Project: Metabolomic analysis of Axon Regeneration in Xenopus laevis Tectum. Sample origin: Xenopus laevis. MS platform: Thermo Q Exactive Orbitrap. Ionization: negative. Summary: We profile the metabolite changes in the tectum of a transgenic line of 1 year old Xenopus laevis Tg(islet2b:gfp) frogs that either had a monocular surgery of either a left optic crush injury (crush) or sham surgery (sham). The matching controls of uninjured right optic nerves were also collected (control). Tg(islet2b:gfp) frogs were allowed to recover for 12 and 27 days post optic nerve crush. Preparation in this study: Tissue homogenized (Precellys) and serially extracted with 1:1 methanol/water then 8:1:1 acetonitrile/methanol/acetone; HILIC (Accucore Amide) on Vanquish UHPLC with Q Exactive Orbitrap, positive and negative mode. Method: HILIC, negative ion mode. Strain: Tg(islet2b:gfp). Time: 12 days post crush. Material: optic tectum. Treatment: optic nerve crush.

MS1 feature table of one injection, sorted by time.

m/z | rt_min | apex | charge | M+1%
203.844 | 3.60 | 3.7e3 | - | -
169.873 | 3.60 | 3.7e3 | - | -
141.867 | 3.60 | 3.7e3 | - | -
159.878 | 3.60 | 3.4e3 | - | -
179.841 | 3.60 | 3.4e3 | - | -
87.719 | 3.60 | 3.4e3 | - | -
272.062 | 3.60 | 3.2e3 | - | -
145.941 | 3.60 | 3.2e3 | - | -
143.864 | 3.60 | 3.1e3 | - | -
128.959 | 3.62 | 5.3e4 | - | -
107.993 | 3.62 | 3.6e4 | - | -
105.018 | 3.62 | 3.4e4 | - | -
186.001 | 3.62 | 3.2e4 | - | -
328.128 | 3.62 | 2.5e4 | - | -
421.227 | 3.62 | 2.4e4 | 1 | 21
223.798 | 3.62 | 2.3e4 | 1 | 21
189.931 | 3.62 | 2.1e4 | - | -
102.956 | 3.62 | 1.9e4 | - | -
191.855 | 3.62 | 1.4e4 | - | -
118.013 | 3.62 | 1.3e4 | - | -
214.880 | 3.62 | 1.3e4 | - | -
307.961 | 3.62 | 1.2e4 | - | -
224.827 | 3.62 | 1.1e4 | - | -
222.830 | 3.62 | 1.1e4 | - | -
129.975 | 3.62 | 1.0e4 | - | -
125.898 | 3.62 | 9.9e3 | - | -
204.944 | 3.62 | 8.9e3 | - | -
316.948 | 3.62 | 8.7e3 | - | -
325.185 | 3.62 | 8.2e3 | - | -
235.926 | 3.62 | 8.1e3 | - | -
273.827 | 3.62 | 8.0e3 | - | -
105.959 | 3.62 | 6.7e3 | - | -
104.953 | 3.62 | 6.0e3 | - | -
130.956 | 3.62 | 6.0e3 | - | -
142.896 | 3.62 | 5.9e3 | - | -
159.869 | 3.62 | 5.4e3 | - | -
89.023 | 3.62 | 4.4e3 | - | -
157.862 | 3.62 | 4.3e3 | - | -
208.786 | 3.62 | 4.1e3 | - | -
222.811 | 3.62 | 3.8e3 | - | -
789.455 | 3.62 | 3.7e3 | - | -
238.858 | 3.62 | 3.7e3 | - | -
227.794 | 3.62 | 3.5e3 | - | -
216.877 | 3.62 | 3.2e3 | - | -
286.073 | 3.62 | 3.1e3 | - | -
339.200 | 3.62 | 3.0e3 | - | -
352.073 | 3.64 | 1.8e4 | - | -
148.952 | 3.64 | 4.0e3 | - | -
500.279 | 3.69 | 5.9e3 | - | -
107.993 | 3.71 | 2.1e4 | - | -
222.080 | 3.71 | 6.4e3 | - | -
265.148 | 3.71 | 4.4e3 | - | -
173.094 | 3.71 | 3.3e3 | - | -
136.861 | 3.73 | 5.2e4 | - | -
155.873 | 3.73 | 3.8e4 | - | -
198.808 | 3.73 | 3.5e4 | - | -
128.959 | 3.73 | 3.1e4 | - | -
172.084 | 3.73 | 1.6e4 | - | -
172.084 | 3.73 | 1.6e4 | - | -
225.795 | 3.73 | 1.4e4 | - | -
144.991 | 3.73 | 1.3e4 | - | -
524.279 | 3.73 | 9.0e3 | 1 | 35
156.056 | 3.73 | 8.8e3 | - | -
300.097 | 3.73 | 8.4e3 | - | -
321.103 | 3.73 | 8.4e3 | - | -
164.004 | 3.73 | 6.1e3 | - | -
88.003 | 3.73 | 4.9e3 | - | -
199.800 | 3.73 | 4.4e3 | - | -
158.978 | 3.73 | 4.1e3 | - | -
789.467 | 3.73 | 3.2e3 | - | -
253.827 | 3.73 | 3.0e3 | - | -
188.861 | 3.73 | 3.0e3 | - | -
189.858 | 3.74 | 5.7e4 | - | -
180.899 | 3.74 | 2.4e4 | - | -
157.872 | 3.74 | 1.5e4 | - | -
231.932 | 3.74 | 1.0e4 | - | -
102.956 | 3.74 | 9.8e3 | - | -
204.944 | 3.74 | 8.2e3 | - | -
129.975 | 3.74 | 6.4e3 | - | -
94.980 | 3.74 | 4.5e3 | - | -
115.003 | 3.74 | 3.2e3 | - | -
245.947 | 3.76 | 6.0e3 | - | -
188.933 | 3.76 | 5.1e3 | - | -
182.022 | 3.76 | 5.1e3 | - | -
540.331 | 3.76 | 3.3e3 | - | -
181.899 | 3.76 | 3.1e3 | - | -
189.858 | 3.80 | 5.4e4 | - | -
128.959 | 3.80 | 3.4e4 | - | -
170.870 | 3.80 | 3.1e4 | - | -
180.972 | 3.80 | 3.0e4 | - | -
221.800 | 3.80 | 2.6e4 | - | -
105.018 | 3.80 | 2.5e4 | - | -
186.001 | 3.80 | 2.3e4 | - | -
118.013 | 3.80 | 7.1e3 | - | -
164.004 | 3.80 | 5.8e3 | - | -
309.959 | 3.80 | 3.7e3 | - | -
160.839 | 3.80 | 3.7e3 | - | -
224.803 | 3.80 | 3.3e3 | - | -
288.088 | 3.80 | 3.1e3 | - | -
248.961 | 3.81 | 1.6e4 | - | -
227.794 | 3.81 | 3.7e3 | - | -
193.815 | 3.85 | 3.3e4 | - | -
186.103 | 3.85 | 3.0e4 | - | -
144.991 | 3.85 | 1.1e4 | - | -
566.347 | 3.85 | 4.0e3 | - | -
189.858 | 3.94 | 7.2e4 | - | -
128.959 | 3.94 | 3.3e4 | - | -
138.859 | 3.94 | 2.4e4 | - | -
166.832 | 3.94 | 2.0e4 | - | -
68.994 | 3.94 | 1.7e4 | - | -
125.898 | 3.94 | 9.6e3 | 1 | 14
179.902 | 3.94 | 9.3e3 | - | -
172.083 | 3.94 | 8.5e3 | - | -
267.074 | 3.94 | 8.5e3 | - | -
307.961 | 3.94 | 7.1e3 | - | -
192.928 | 3.94 | 6.2e3 | - | -
235.926 | 3.94 | 6.1e3 | - | -
159.869 | 3.94 | 5.9e3 | - | -
112.987 | 3.94 | 5.9e3 | - | -
156.056 | 3.94 | 5.6e3 | - | -
211.805 | 3.94 | 5.1e3 | - | -
164.004 | 3.94 | 4.8e3 | - | -
194.915 | 3.94 | 4.3e3 | - | -
215.800 | 3.94 | 3.5e3 | - | -
170.870 | 3.95 | 4.6e4 | - | -
221.800 | 3.95 | 3.4e4 | - | -
172.867 | 3.95 | 3.0e4 | - | -
189.931 | 3.95 | 2.8e4 | - | -
223.798 | 3.95 | 2.6e4 | 1 | 13
146.938 | 3.95 | 2.4e4 | - | -
186.001 | 3.95 | 1.7e4 | - | -
182.896 | 3.95 | 1.4e4 | - | -
135.970 | 3.95 | 1.2e4 | - | -
204.944 | 3.95 | 1.1e4 | - | -
126.880 | 3.95 | 1.0e4 | - | -
191.855 | 3.95 | 1.0e4 | - | -
135.030 | 3.95 | 9.9e3 | - | -
316.948 | 3.95 | 9.5e3 | - | -
136.909 | 3.95 | 9.0e3 | - | -
185.865 | 3.95 | 8.8e3 | - | -
214.880 | 3.95 | 8.1e3 | - | -
158.978 | 3.95 | 7.0e3 | - | -
188.933 | 3.95 | 6.7e3 | - | -
174.864 | 3.95 | 6.5e3 | - | -
258.916 | 3.95 | 6.2e3 | - | -
145.941 | 3.95 | 5.7e3 | - | -
197.889 | 3.95 | 5.5e3 | - | -
159.878 | 3.95 | 5.4e3 | - | -
128.877 | 3.95 | 5.3e3 | - | -
238.858 | 3.95 | 4.8e3 | - | -
171.870 | 3.95 | 4.0e3 | - | -
264.935 | 3.95 | 4.0e3 | - | -
243.755 | 3.95 | 3.8e3 | - | -
240.855 | 3.95 | 3.4e3 | - | -
207.918 | 3.95 | 3.4e3 | - | -
224.827 | 3.95 | 3.3e3 | - | -
257.919 | 3.95 | 3.1e3 | - | -
158.990 | 3.99 | 5.7e4 | - | -
189.858 | 3.99 | 2.7e4 | - | -
158.846 | 4.04 | 4.6e4 | - | -
84.950 | 4.04 | 2.8e4 | - | -
138.859 | 4.04 | 1.5e4 | - | -
159.844 | 4.04 | 1.3e4 | - | -
178.977 | 4.04 | 9.5e3 | - | -
299.866 | 4.04 | 3.0e3 | - | -
195.805 | 4.06 | 1.2e4 | - | -
161.842 | 4.08 | 3.7e4 | - | -
195.815 | 4.08 | 1.0e4 | - | -
164.839 | 4.08 | 3.8e3 | - | -
195.804 | 4.09 | 3.0e3 | - | -
158.846 | 4.11 | 7.0e4 | - | -
82.953 | 4.11 | 3.9e4 | - | -
158.990 | 4.11 | 2.6e4 | - | -
199.800 | 4.11 | 8.7e3 | - | -
199.799 | 4.11 | 3.7e3 | - | -
253.827 | 4.11 | 3.2e3 | - | -
119.946 | 4.11 | 3.0e3 | - | -
257.819 | 4.13 | 7.0e4 | - | -
255.822 | 4.13 | 7.0e4 | - | -
159.844 | 4.13 | 6.1e4 | - | -
209.833 | 4.13 | 4.8e4 | - | -
180.972 | 4.13 | 4.2e4 | - | -
166.832 | 4.13 | 4.1e4 | - | -
221.852 | 4.13 | 3.5e4 | - | -
219.855 | 4.13 | 3.3e4 | - | -
172.867 | 4.13 | 2.9e4 | - | -
248.961 | 4.13 | 2.6e4 | - | -
259.816 | 4.13 | 2.1e4 | - | -
128.959 | 4.13 | 1.8e4 | - | -
137.008 | 4.13 | 1.6e4 | - | -
316.948 | 4.13 | 1.5e4 | - | -
169.873 | 4.13 | 1.4e4 | - | -
102.956 | 4.13 | 1.2e4 | - | -
177.844 | 4.13 | 1.1e4 | - | -
151.025 | 4.13 | 1.1e4 | - | -
223.849 | 4.13 | 1.0e4 | - | -
182.896 | 4.13 | 1.0e4 | - | -
92.927 | 4.13 | 1.0e4 | - | -
129.993 | 4.13 | 9.7e3 | 1 | 18
231.932 | 4.13 | 9.7e3 | - | -
203.844 | 4.13 | 9.2e3 | - | -
126.880 | 4.13 | 9.2e3 | - | -
94.924 | 4.13 | 8.1e3 | - | -
179.841 | 4.13 | 7.8e3 | - | -
174.955 | 4.13 | 7.5e3 | - | -
171.870 | 4.13 | 7.3e3 | - | -
136.909 | 4.13 | 7.3e3 | - | -
303.050 | 4.13 | 6.9e3 | - | -
163.846 | 4.13 | 6.7e3 | - | -
164.927 | 4.13 | 6.5e3 | - | -
264.935 | 4.13 | 6.4e3 | - | -
215.868 | 4.13 | 6.3e3 | - | -
238.932 | 4.13 | 6.1e3 | - | -
118.930 | 4.13 | 6.1e3 | - | -
108.901 | 4.13 | 5.7e3 | - | -
116.003 | 4.13 | 5.7e3 | - | -
170.944 | 4.13 | 5.7e3 | - | -
441.682 | 4.13 | 5.5e3 | - | -
384.936 | 4.13 | 5.4e3 | - | -
128.877 | 4.13 | 5.4e3 | - | -
196.946 | 4.13 | 5.0e3 | - | -
148.949 | 4.13 | 4.9e3 | - | -
332.922 | 4.13 | 4.7e3 | - | -
110.898 | 4.13 | 4.7e3 | - | -
172.941 | 4.13 | 4.4e3 | - | -
129.975 | 4.13 | 4.4e3 | - | -
181.899 | 4.13 | 4.4e3 | - | -
171.007 | 4.13 | 4.3e3 | - | -
157.862 | 4.13 | 4.1e3 | - | -
211.830 | 4.13 | 4.0e3 | - | -
70.945 | 4.13 | 3.9e3 | - | -
152.883 | 4.13 | 3.9e3 | - | -
104.953 | 4.13 | 3.9e3 | - | -
258.819 | 4.13 | 3.9e3 | - | -
789.433 | 4.13 | 3.8e3 | - | -
154.898 | 4.13 | 3.7e3 | - | -
125.872 | 4.13 | 3.7e3 | - | -
245.947 | 4.13 | 3.7e3 | - | -
138.920 | 4.13 | 3.6e3 | - | -
452.923 | 4.13 | 3.5e3 | - | -
217.860 | 4.13 | 3.4e3 | - | -
256.822 | 4.13 | 3.3e3 | - | -
306.920 | 4.13 | 3.2e3 | - | -
118.000 | 4.13 | 3.1e3 | - | -
72.942 | 4.13 | 2.9e3 | - | -
176.042 | 4.20 | 8.7e3 | - | -
195.806 | 4.22 | 8.5e3 | - | -
184.074 | 4.22 | 5.6e3 | - | -
137.008 | 4.22 | 5.0e3 | - | -
156.895 | 4.22 | 3.1e3 | - | -
174.045 | 4.27 | 4.9e4 | - | -
196.811 | 4.27 | 2.5e4 | 1 | 15
194.103 | 4.27 | 1.2e4 | - | -
184.074 | 4.27 | 1.2e4 | - | -
164.839 | 4.27 | 4.9e3 | - | -
179.841 | 4.27 | 3.7e3 | - | -
82.971 | 4.29 | 4.8e4 | - | -
196.811 | 4.42 | 2.4e4 | - | -
231.932 | 4.42 | 7.0e3 | - | -
174.045 | 4.44 | 6.1e4 | 1 | 6
132.867 | 4.44 | 4.7e4 | - | -
257.819 | 4.44 | 4.2e4 | - | -
134.864 | 4.44 | 3.0e4 | - | -
184.074 | 4.44 | 2.4e4 | - | -
180.972 | 4.44 | 1.7e4 | - | -
221.852 | 4.44 | 1.5e4 | - | -
248.961 | 4.44 | 1.3e4 | - | -
136.862 | 4.44 | 1.3e4 | - | -
128.959 | 4.44 | 1.2e4 | - | -
137.008 | 4.44 | 9.6e3 | - | -
186.071 | 4.44 | 8.9e3 | - | -
178.039 | 4.44 | 7.3e3 | - | -
179.902 | 4.44 | 6.8e3 | - | -
164.839 | 4.44 | 5.6e3 | - | -
164.927 | 4.44 | 5.3e3 | - | -
568.268 | 4.44 | 3.9e3 | - | -
179.841 | 4.44 | 3.2e3 | - | -
195.806 | 4.51 | 5.9e3 | - | -
105.018 | 4.55 | 6.6e3 | - | -
190.928 | 4.56 | 2.2e4 | - | -
180.899 | 4.56 | 1.9e4 | - | -
184.074 | 4.56 | 1.6e4 | - | -
248.961 | 4.56 | 1.3e4 | - | -
316.948 | 4.56 | 6.5e3 | - | -
137.008 | 4.56 | 6.3e3 | - | -
182.896 | 4.56 | 5.8e3 | - | -
189.857 | 4.56 | 4.7e3 | - | -
146.938 | 4.56 | 4.2e3 | - | -
174.864 | 4.56 | 3.8e3 | - | -
136.909 | 4.56 | 3.6e3 | - | -
104.953 | 4.56 | 3.5e3 | - | -
501.721 | 4.56 | 3.3e3 | - | -
196.811 | 4.69 | 1.4e4 | - | -
164.927 | 4.69 | 5.2e3 | - | -
207.836 | 4.70 | 6.9e4 | - | -
172.087 | 4.70 | 6.6e4 | - | -
158.846 | 4.70 | 5.8e4 | - | -
161.842 | 4.70 | 4.9e4 | - | -
257.819 | 4.70 | 4.9e4 | - | -
255.822 | 4.70 | 4.6e4 | - | -
132.867 | 4.70 | 4.6e4 | - | -
170.870 | 4.70 | 3.4e4 | - | -
166.832 | 4.70 | 3.2e4 | - | -
190.928 | 4.70 | 3.2e4 | - | -
134.864 | 4.70 | 2.9e4 | - | -
174.045 | 4.70 | 2.9e4 | - | -
159.844 | 4.70 | 2.7e4 | - | -
198.808 | 4.70 | 2.2e4 | - | -
209.833 | 4.70 | 2.2e4 | - | -
219.855 | 4.70 | 1.9e4 | - | -
172.867 | 4.70 | 1.9e4 | - | -
259.816 | 4.70 | 1.7e4 | - | -
184.074 | 4.70 | 1.2e4 | 1 | 11
136.862 | 4.70 | 1.1e4 | - | -
169.873 | 4.70 | 1.1e4 | - | -
189.931 | 4.70 | 1.1e4 | - | -
182.896 | 4.70 | 1.0e4 | - | -
102.956 | 4.70 | 9.7e3 | - | -
179.902 | 4.70 | 9.6e3 | - | -
187.860 | 4.70 | 9.4e3 | - | -
174.955 | 4.70 | 7.9e3 | - | -
128.959 | 4.70 | 7.6e3 | - | -
171.870 | 4.70 | 7.5e3 | - | -
146.938 | 4.70 | 6.9e3 | - | -
126.880 | 4.70 | 5.9e3 | - | -
223.849 | 4.70 | 5.3e3 | - | -
197.803 | 4.70 | 5.3e3 | - | -
265.851 | 4.70 | 5.2e3 | - | -
204.944 | 4.70 | 4.7e3 | - | -
499.724 | 4.70 | 4.3e3 | - | -
163.846 | 4.70 | 4.2e3 | - | -
215.868 | 4.70 | 4.1e3 | - | -
181.899 | 4.70 | 3.8e3 | - | -
256.822 | 4.70 | 3.6e3 | - | -
244.096 | 4.70 | 3.5e3 | - | -
104.953 | 4.70 | 3.3e3 | - | -
497.727 | 4.70 | 3.2e3 | - | -
179.841 | 4.70 | 3.2e3 | - | -
253.827 | 4.70 | 3.1e3 | - | -
123.901 | 4.70 | 3.0e3 | - | -
80.973 | 4.72 | 3.4e3 | - | -
92.927 | 4.76 | 2.1e4 | - | -
172.087 | 4.77 | 5.4e4 | - | -
190.928 | 4.77 | 2.7e4 | - | -
94.924 | 4.77 | 1.3e4 | - | -
187.860 | 4.77 | 7.9e3 | - | -
152.883 | 4.77 | 3.1e3 | - | -
180.972 | 4.79 | 2.6e4 | - | -
248.961 | 4.79 | 1.6e4 | - | -
316.948 | 4.79 | 7.6e3 | - | -
128.877 | 4.79 | 5.5e3 | - | -
108.901 | 4.79 | 3.8e3 | - | -
238.932 | 4.79 | 3.8e3 | - | -
196.946 | 4.79 | 3.6e3 | - | -
384.936 | 4.79 | 3.5e3 | - | -
192.928 | 4.79 | 3.1e3 | - | -
102.956 | 4.90 | 3.9e4 | - | -
92.927 | 4.90 | 3.6e4 | - | -
92.006 | 4.90 | 2.7e4 | - | -
180.972 | 4.90 | 2.5e4 | - | -
94.924 | 4.90 | 2.4e4 | - | -
221.852 | 4.90 | 2.3e4 | - | -
82.953 | 4.90 | 2.3e4 | - | -
219.855 | 4.90 | 2.2e4 | - | -
93.007 | 4.90 | 1.3e4 | - | -
248.961 | 4.90 | 1.2e4 | - | -
174.045 | 4.90 | 1.0e4 | - | -
182.896 | 4.90 | 9.2e3 | - | -
170.944 | 4.90 | 7.4e3 | - | -
176.042 | 4.90 | 6.4e3 | - | -
84.950 | 4.90 | 6.1e3 | - | -
184.074 | 4.90 | 5.7e3 | - | -
164.927 | 4.90 | 5.1e3 | - | -
107.993 | 4.90 | 4.7e3 | - | -
160.838 | 4.90 | 3.9e3 | - | -
172.941 | 4.90 | 3.7e3 | - | -
174.864 | 4.90 | 3.4e3 | - | -
238.858 | 4.90 | 3.1e3 | - | -
203.799 | 4.91 | 3.8e3 | - | -
201.802 | 4.93 | 4.5e4 | - | -
255.822 | 4.93 | 2.8e4 | - | -
190.928 | 4.93 | 2.7e4 | - | -
161.842 | 4.93 | 2.7e4 | - | -
257.819 | 4.93 | 2.6e4 | - | -
209.833 | 4.93 | 2.3e4 | - | -
134.864 | 4.93 | 1.7e4 | - | -
159.844 | 4.93 | 1.4e4 | - | -
259.816 | 4.93 | 8.9e3 | - | -
189.931 | 4.93 | 7.8e3 | - | -
136.862 | 4.93 | 7.3e3 | - | -
223.849 | 4.93 | 6.2e3 | - | -
146.938 | 4.93 | 5.3e3 | - | -
200.805 | 4.93 | 5.1e3 | - | -
128.877 | 4.93 | 5.1e3 | - | -
136.909 | 4.93 | 4.4e3 | - | -
265.851 | 4.93 | 4.3e3 | - | -
204.944 | 4.93 | 3.6e3 | - | -
150.886 | 4.93 | 3.2e3 | - | -
180.899 | 4.95 | 2.2e4 | - | -
179.902 | 4.95 | 8.5e3 | - | -
